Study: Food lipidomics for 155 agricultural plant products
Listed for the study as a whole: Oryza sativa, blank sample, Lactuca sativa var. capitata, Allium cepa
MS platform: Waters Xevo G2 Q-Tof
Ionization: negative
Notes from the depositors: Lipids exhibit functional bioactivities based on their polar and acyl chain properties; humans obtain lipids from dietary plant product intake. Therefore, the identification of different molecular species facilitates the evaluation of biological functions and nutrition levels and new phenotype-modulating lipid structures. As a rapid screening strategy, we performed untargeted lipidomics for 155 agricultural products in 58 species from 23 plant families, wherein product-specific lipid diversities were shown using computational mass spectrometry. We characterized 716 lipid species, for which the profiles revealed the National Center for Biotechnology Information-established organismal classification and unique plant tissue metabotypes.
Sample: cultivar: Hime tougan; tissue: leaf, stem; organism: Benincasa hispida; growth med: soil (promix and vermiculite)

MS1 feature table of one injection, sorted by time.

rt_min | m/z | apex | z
12.57 | 671.472 | 7.5e2 | -
12.57 | 754.432 | 3.9e2 | -
12.58 | 142.882 | 4.0e2 | -
12.58 | 756.437 | 5.6e2 | -
12.58 | 694.449 | 2.6e2 | -
12.58 | 144.882 | 4.1e2 | -
12.58 | 670.454 | 3.9e2 | -
12.59 | 219.844 | 3.6e2 | -
12.59 | 754.422 | 2.8e2 | -
12.59 | 197.809 | 3.7e2 | -
12.60 | 148.050 | 2.5e2 | -
12.61 | 695.467 | 6.1e2 | -
12.61 | 697.482 | 3.3e2 | -
12.61 | 732.462 | 2.2e2 | -
12.61 | 672.469 | 4.8e2 | -
12.62 | 692.452 | 2.3e2 | -
12.63 | 670.448 | 6.5e2 | -
12.63 | 107.024 | 2.1e2 | -
12.64 | 181.938 | 2.9e2 | -
12.66 | 199.805 | 2.9e2 | -
12.66 | 142.880 | 2.5e2 | -
12.66 | 195.814 | 5.0e2 | -
12.66 | 756.455 | 2.2e2 | -
12.66 | 245.947 | 2.1e2 | -
12.67 | 106.044 | 2.1e2 | -
12.67 | 670.454 | 5.7e2 | -
12.67 | 136.051 | 1.9e2 | -
12.68 | 739.468 | 2.1e2 | -
12.68 | 221.841 | 4.3e2 | -
12.68 | 261.891 | 2.5e2 | -
12.68 | 134.038 | 2.3e2 | -
12.69 | 696.467 | 2.9e2 | -
12.70 | 131.036 | 3.7e2 | -
12.70 | 136.053 | 2.3e2 | -
12.70 | 756.454 | 1.9e2 | -
12.70 | 697.487 | 5.0e2 | -
12.71 | 219.843 | 5.0e2 | -
12.72 | 110.039 | 2.5e2 | -
12.72 | 197.809 | 3.2e2 | -
12.72 | 299.200 | 2.6e2 | -
12.73 | 320.717 | 4.5e2 | -
12.73 | 691.436 | 4.4e2 | -
12.73 | 696.471 | 3.3e2 | -
12.73 | 123.055 | 2.6e2 | -
12.73 | 199.804 | 2.5e2 | -
12.73 | 187.943 | 2.8e2 | -
12.73 | 257.823 | 2.4e2 | -
12.74 | 107.024 | 2.3e2 | -
12.74 | 148.052 | 1.9e2 | -
12.75 | 144.883 | 3.8e2 | -
12.76 | 189.856 | 2.2e2 | -
12.77 | 134.035 | 2.7e2 | -
12.77 | 121.043 | 2.3e2 | -
12.77 | 123.055 | 3.5e2 | -
12.77 | 221.844 | 3.1e2 | -
12.77 | 756.460 | 2.6e2 | -
12.78 | 322.716 | 3.9e2 | -
12.78 | 137.011 | 3.4e2 | -
12.79 | 691.442 | 4.2e2 | -
12.79 | 197.806 | 3.9e2 | -
12.79 | 694.457 | 5.0e2 | -
12.79 | 257.821 | 2.9e2 | -
12.80 | 219.846 | 4.6e2 | -
12.81 | 692.437 | 3.2e2 | -
12.81 | 136.057 | 2.7e2 | -
12.82 | 320.718 | 5.1e2 | -
12.82 | 107.025 | 2.2e2 | -
12.82 | 697.472 | 5.0e2 | -
12.82 | 123.057 | 4.0e2 | -
12.83 | 144.881 | 4.7e2 | -
12.83 | 756.449 | 2.5e2 | -
12.83 | 197.809 | 2.3e2 | -
12.84 | 121.046 | 2.2e2 | -
12.85 | 243.903 | 5.6e2 | -
12.85 | 221.845 | 2.6e2 | -
12.85 | 699.508 | 1.9e2 | -
12.86 | 219.843 | 5.2e2 | -
12.86 | 134.036 | 2.3e2 | -
12.86 | 670.453 | 7.6e2 | -
12.86 | 101.933 | 2.1e2 | -
12.87 | 672.471 | 4.6e2 | -
12.87 | 107.022 | 2.4e2 | -
12.88 | 673.477 | 3.5e2 | -
12.88 | 148.051 | 2.2e2 | -
12.88 | 160.841 | 2.5e2 | -
12.88 | 189.862 | 2.5e2 | -
12.89 | 191.859 | 2.5e2 | -
12.89 | 693.453 | 6.2e2 | -
12.90 | 221.840 | 5.5e2 | -
12.90 | 123.057 | 2.5e2 | -
12.91 | 696.456 | 2.4e2 | -
12.91 | 324.714 | 2.3e2 | -
12.91 | 158.977 | 5.5e2 | -
12.91 | 174.958 | 5.1e2 | -
12.91 | 218.880 | 2.2e2 | -
12.92 | 142.882 | 3.4e2 | -
12.92 | 188.971 | 2.5e2 | -
12.92 | 136.052 | 2.5e2 | -
12.92 | 148.050 | 2.0e2 | -
12.92 | 100.937 | 4.1e2 | -
12.92 | 144.880 | 2.6e2 | -
12.92 | 691.442 | 5.6e2 | -
12.92 | 697.485 | 4.7e2 | -
12.93 | 107.026 | 2.6e2 | -
12.93 | 137.010 | 2.2e2 | -
12.94 | 261.889 | 2.1e2 | -
12.94 | 189.856 | 2.0e2 | -
12.94 | 144.883 | 2.4e2 | -
12.94 | 127.052 | 2.3e2 | -
12.95 | 819.532 | 3.5e2 | -
12.96 | 221.838 | 3.2e2 | -
12.96 | 160.842 | 2.3e2 | -
12.97 | 189.860 | 2.8e2 | -
12.97 | 124.049 | 2.8e2 | -
12.97 | 694.452 | 2.4e2 | -
12.97 | 187.862 | 4.2e2 | -
12.97 | 261.893 | 3.5e2 | -
12.98 | 174.955 | 5.8e2 | -
12.98 | 221.843 | 3.0e2 | -
12.98 | 696.467 | 2.6e2 | -
12.98 | 320.717 | 4.6e2 | -
12.98 | 322.718 | 4.4e2 | -
12.99 | 107.025 | 2.0e2 | -
13.00 | 304.915 | 3.2e2 | -
13.00 | 142.885 | 2.2e2 | -
13.00 | 673.479 | 2.2e2 | -
13.00 | 134.036 | 2.1e2 | -
13.00 | 162.842 | 2.7e2 | -
13.00 | 191.859 | 2.3e2 | -
13.01 | 174.959 | 5.5e2 | -
13.01 | 692.443 | 2.2e2 | -
13.02 | 182.838 | 2.0e2 | -
13.02 | 110.043 | 1.9e2 | -
13.03 | 160.844 | 3.4e2 | -
13.04 | 107.028 | 3.1e2 | -
13.04 | 150.064 | 2.0e2 | -
13.06 | 324.716 | 3.3e2 | -
13.06 | 174.957 | 5.2e2 | -
13.06 | 134.034 | 3.4e2 | -
13.07 | 219.847 | 6.7e2 | -
13.07 | 146.966 | 6.3e2 | -
13.07 | 261.890 | 2.5e2 | -
13.08 | 106.042 | 2.8e2 | -
13.09 | 261.897 | 2.9e2 | -
13.09 | 142.883 | 2.8e2 | -
13.09 | 255.824 | 3.2e2 | -
13.09 | 162.840 | 3.1e2 | -
13.10 | 187.861 | 3.7e2 | -
13.11 | 695.450 | 2.7e2 | -
13.11 | 320.716 | 4.8e2 | -
13.12 | 160.842 | 3.3e2 | -
13.12 | 195.811 | 2.4e2 | -
13.12 | 180.918 | 2.4e2 | -
13.12 | 210.947 | 2.2e2 | -
13.13 | 136.053 | 2.4e2 | -
13.14 | 693.443 | 3.7e2 | -
13.14 | 134.037 | 2.7e2 | -
13.14 | 142.885 | 3.3e2 | -
13.14 | 669.447 | 2.8e2 | -
13.15 | 189.863 | 4.1e2 | -
13.15 | 320.715 | 3.3e2 | -
13.15 | 106.042 | 2.4e2 | -
13.17 | 146.966 | 3.7e2 | -
13.17 | 141.871 | 2.9e2 | -
13.17 | 180.922 | 2.7e2 | -
13.17 | 144.881 | 2.8e2 | -
13.17 | 187.866 | 4.4e2 | -
13.17 | 162.838 | 2.6e2 | -
13.17 | 137.012 | 2.5e2 | -
13.18 | 123.059 | 2.0e2 | -
13.19 | 221.841 | 6.6e2 | -
13.19 | 320.716 | 3.7e2 | -
13.19 | 168.889 | 2.9e2 | -
13.19 | 132.870 | 2.8e2 | -
13.19 | 693.450 | 2.5e2 | -
13.20 | 221.846 | 2.5e2 | -
13.21 | 197.808 | 2.8e2 | -
13.21 | 106.043 | 2.7e2 | -
13.21 | 162.842 | 2.4e2 | -
13.21 | 100.933 | 2.4e2 | -
13.21 | 219.849 | 4.6e2 | -
13.22 | 187.861 | 4.9e2 | -
13.22 | 136.053 | 2.4e2 | -
13.22 | 180.839 | 7.7e2 | -
13.22 | 180.924 | 2.6e2 | -
13.22 | 134.038 | 2.0e2 | -
13.23 | 195.812 | 5.6e2 | -
13.23 | 221.842 | 4.8e2 | -
13.23 | 121.042 | 2.0e2 | -
13.24 | 197.810 | 4.7e2 | -
13.25 | 160.844 | 3.8e2 | -
13.25 | 189.860 | 3.2e2 | -
13.25 | 257.820 | 2.4e2 | -
13.26 | 182.921 | 3.8e2 | -
13.27 | 168.890 | 2.2e2 | -
13.27 | 320.722 | 4.0e2 | -
13.27 | 121.044 | 2.1e2 | -
13.27 | 199.807 | 2.0e2 | -
13.27 | 195.810 | 5.1e2 | -
13.27 | 142.880 | 3.1e2 | -
